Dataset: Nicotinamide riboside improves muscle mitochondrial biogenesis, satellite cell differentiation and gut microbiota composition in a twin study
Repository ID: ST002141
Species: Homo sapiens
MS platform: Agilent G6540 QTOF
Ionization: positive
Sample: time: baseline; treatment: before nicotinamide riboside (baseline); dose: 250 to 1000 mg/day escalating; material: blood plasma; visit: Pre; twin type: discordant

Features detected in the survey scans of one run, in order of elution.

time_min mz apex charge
0.31 142.121 4.2e2 -
0.31 542.424 4.0e2 -
0.32 244.139 4.3e2 -
0.33 272.232 6.8e2 -
0.33 440.386 5.8e2 -
0.33 746.559 4.1e2 -
0.34 228.231 7.9e2 -
0.34 133.080 4.5e2 -
0.34 223.989 4.4e2 -
0.34 200.166 4.0e2 -
0.35 176.144 5.7e2 -
0.35 364.142 5.2e2 -
0.35 256.174 5.0e2 -
0.35 453.352 4.7e2 -
0.36 300.202 5.9e2 -
0.36 364.307 5.4e2 -
0.36 185.165 5.3e2 -
0.36 396.331 4.2e2 -
0.36 325.204 4.2e2 -
0.36 406.203 3.9e2 -
0.37 203.064 9.3e2 -
0.37 257.222 8.0e2 -
0.37 193.143 7.8e2 -
0.37 243.136 6.7e2 -
0.37 382.379 6.3e2 -
0.37 349.296 5.7e2 -
0.37 422.351 5.2e2 -
0.37 74.096 5.2e2 -
0.37 161.070 4.5e2 -
0.38 152.117 7.2e2 -
0.38 89.060 5.4e2 -
0.38 173.130 4.3e2 -
0.39 159.157 7.6e2 -
0.39 277.198 6.5e2 -
0.39 206.192 5.2e2 -
0.39 182.984 4.8e2 -
0.40 239.149 1.0e3 -
0.41 365.344 6.1e2 -
0.41 659.507 5.5e2 -
0.43 694.495 1.5e3 -
